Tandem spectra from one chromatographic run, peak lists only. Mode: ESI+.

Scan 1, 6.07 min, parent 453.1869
strong (>30%): 437.3470 453.1855
medium (5-30%): 87.0459 109.0976 155.0664 163.1353 194.1499 267.0565 277.2580 278.2349 281.1331 283.1747 293.0334 317.1958 338.0881 351.1834 359.2263 415.2575 434.3307 438.3024 438.3421 451.1462

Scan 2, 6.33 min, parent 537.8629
strong (>30%): 85.1025 89.0622 133.0863 177.1109 291.2343
medium (5-30%): 113.0643 121.0659 127.1501 128.1529 131.0676 134.0917 165.0919 177.0637 241.2104 247.1618 247.1978 261.1066 289.1832 292.2304 363.1737 397.2161 407.2113

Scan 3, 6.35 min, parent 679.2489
strong (>30%): 337.1012 365.1342
medium (5-30%): 133.0857 247.2074 338.1047 366.1386 381.1375
weak (<5%): 291.2327

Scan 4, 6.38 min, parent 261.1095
strong (>30%): 160.9690 225.1513 229.0458 244.2125 245.2131

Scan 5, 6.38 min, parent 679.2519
strong (>30%): 337.1024 365.1349
medium (5-30%): 338.1071 366.1399
weak (<5%): 177.1181 247.2038 291.2205

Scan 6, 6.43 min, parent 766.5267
strong (>30%): 766.5374
medium (5-30%): 133.0751 134.0818 149.1027 161.1411 177.1110 181.1124 205.1406 221.1374 247.2071 297.1427 307.2330 317.2153 317.6924 319.2204 337.1056 388.2504 529.3268 634.1959 694.9091 749.4362 750.4756

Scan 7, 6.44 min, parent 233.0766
strong (>30%): 233.0748
medium (5-30%): 93.0696 96.0935 135.1159

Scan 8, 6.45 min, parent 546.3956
strong (>30%): 337.1053 529.3686 546.3986
medium (5-30%): 89.0617 133.0673 133.0852 147.0829 163.0779 165.0885 177.1111 232.1140 235.1380 247.2054 265.1622 291.2263 335.2610 336.1727 338.1116 403.2450 529.3068 530.3777 531.3773

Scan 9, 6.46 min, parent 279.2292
strong (>30%): 83.0930 95.0905 129.0894 135.1155 141.1143 145.0977 149.0290 153.1231 154.0938 161.1275 167.1360 169.1572 179.0745 191.0475 193.1558 195.1353 196.1274 219.1315 228.8738 235.1572 251.2217 262.2147

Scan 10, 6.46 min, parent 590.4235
strong (>30%): 91.0513 133.0782 177.1095 247.2033 291.2346 447.2553 573.3989
medium (5-30%): 139.1002 191.1073 247.1225 261.2057 276.2093 315.2457 319.2128 353.2158 363.1770 365.1055 365.1242 379.1389 380.1484 457.3593 574.3964

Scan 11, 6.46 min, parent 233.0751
strong (>30%): 233.0757
weak (<5%): 215.0189

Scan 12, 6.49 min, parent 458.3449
strong (>30%): 315.1780 441.3203 442.3261 458.3475
medium (5-30%): 89.0508 91.0557 121.0676 133.0845 137.1354 165.0923 177.1399 221.1280 247.1969 315.1483 316.1108 316.1852 365.3192 413.2812 413.3447 421.2994 441.2456 443.3233

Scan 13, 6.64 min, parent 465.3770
strong (>30%): 133.0765 177.1110 271.2568 283.1772 463.2798 465.3728
medium (5-30%): 83.0896 89.0631 109.1028 127.1431 166.0873 227.2413 232.0978 239.1443 271.2131 275.2141 283.1228 301.2406 375.2221 419.2153 421.3343 451.3633

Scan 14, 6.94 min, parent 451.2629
strong (>30%): 451.2616
medium (5-30%): 133.0847 153.0923 155.0742 159.0976 173.1361 227.0896 435.3672 436.3554 449.2433
weak (<5%): 107.0789 143.1036 161.0724 174.0520 177.1288 221.1862 230.2014 246.1194 362.8379 395.2131 434.3217 434.3694

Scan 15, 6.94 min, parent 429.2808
strong (>30%): 179.0692 207.0654 225.0775 281.1324 355.2104
medium (5-30%): 85.1066 105.0699 133.1099 175.1186 180.0640 208.0733 251.1135 281.0902 282.1500 303.2182 311.2892 312.3054 356.2105 401.3518 413.3351 427.3246 427.3914

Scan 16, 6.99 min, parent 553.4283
strong (>30%): 133.0869 177.1125 271.2663 371.2294 550.6313 551.6007 553.4235
medium (5-30%): 99.1147 103.0440 127.0704 138.1248 173.1332 183.2104 221.1362 239.1587 255.2357 259.2018 265.1683 283.1752 371.2095 455.2765 511.4141

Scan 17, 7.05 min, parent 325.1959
strong (>30%): 325.1983
medium (5-30%): 243.1635 269.1060 279.2635 307.2068 308.2634 320.1473 323.2431
weak (<5%): 211.1542 243.2087 256.1731 291.2597 323.1195 323.1443

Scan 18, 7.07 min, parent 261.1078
strong (>30%): 261.1053
medium (5-30%): 93.0667 122.1010
weak (<5%): 153.0980 245.0601

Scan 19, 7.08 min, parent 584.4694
strong (>30%): 584.4706
medium (5-30%): 133.0848 283.1628 329.2871 567.4380 568.4452
weak (<5%): 87.0387 127.1520 131.0672 177.1141 241.1432 268.1476 282.1118 283.2377 285.2650 286.2805 301.2766 409.3538 567.3135 568.3864 569.4479 582.6048

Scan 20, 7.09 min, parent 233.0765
strong (>30%): 233.0776
weak (<5%): 179.0512

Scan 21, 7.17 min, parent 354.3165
strong (>30%): 331.3009 338.3379 354.3204
medium (5-30%): 89.0474 95.0201 99.0457 99.0575 101.0488 113.0679 117.0702 149.0660 173.1340 254.2532 293.2914 297.2935 298.2680 313.2856 314.2860 315.2996 332.3160 337.2034 349.0156

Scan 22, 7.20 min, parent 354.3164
strong (>30%): 331.3003 354.3196
medium (5-30%): 75.0208 97.0995 131.0963 135.0900 149.1224 158.9866 191.1440 222.1842 223.0510 313.2721 313.3011 314.3045 327.0128 332.2669 332.3164 333.2607 333.2807 334.2943 335.1878 349.3307

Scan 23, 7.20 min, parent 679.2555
strong (>30%): 337.1059 365.1337 366.1376
medium (5-30%): 338.0990 366.0670 659.4454 676.4902 677.4136 677.4785
weak (<5%): 221.1336 231.1155 239.1459 243.0853 257.2315 337.0361 367.1486 369.2941

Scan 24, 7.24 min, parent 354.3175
strong (>30%): 313.2899 331.2889 332.3033
medium (5-30%): 97.0949 111.0709 112.9991 117.0718 139.1465 143.0848 213.1570 222.0434 227.1430 252.2721 261.2246 279.1370 295.2823 329.2828 329.6545 331.0117 331.1435 331.2256 336.3130

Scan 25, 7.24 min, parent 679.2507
strong (>30%): 337.1016 365.1339 677.4833
medium (5-30%): 337.0314 338.1069 339.1044 366.1361 677.4254
weak (<5%): 676.4816

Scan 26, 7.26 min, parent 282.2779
strong (>30%): 265.2573 282.2739
medium (5-30%): 95.0894 97.0982 107.0886 111.0848 111.1134 129.0527 167.1518 177.1573 179.1756 183.1373 185.1533 198.1842 245.2105 247.2321 248.2421 253.1709 263.2303 264.1846 265.1307 265.2216

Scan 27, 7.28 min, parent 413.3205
strong (>30%): 413.3218
medium (5-30%): 97.0677 111.1193 117.0685 149.1353 159.1110 171.1140 173.1427 227.1331 394.2990 395.3727 396.3738 411.3572
weak (<5%): 95.0879 105.0698 147.1107 165.0493 239.1779 242.1659 300.2306 339.3104 353.0753

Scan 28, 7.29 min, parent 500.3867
strong (>30%): 315.1556 315.1851 316.1727 483.3673
medium (5-30%): 121.0582 133.0898 173.0960 209.1137 233.1129 261.0963 273.1771 293.1496 333.2824 397.3351 414.3500 420.3153 425.2987 461.3203 497.3548 497.4038 498.3096 498.3539

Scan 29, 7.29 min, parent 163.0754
strong (>30%): 105.0329 163.0744

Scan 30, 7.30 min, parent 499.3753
strong (>30%): 499.3726
medium (5-30%): 135.1042 153.0738 171.0733 181.1187 209.1134 221.1377 259.1637 269.1901 289.2389 297.0501 303.1177 315.1830 349.2319 385.3159 483.2005 483.3541 483.3966 496.2017 496.2567 497.2636 497.3709

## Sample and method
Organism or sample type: Homo sapiens
Instrument: maXis
Method: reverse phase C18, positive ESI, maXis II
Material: skin swab
Treatment: decomposition of donor body outdoors
Clinical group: deceased
Extract: 80% methanol
Data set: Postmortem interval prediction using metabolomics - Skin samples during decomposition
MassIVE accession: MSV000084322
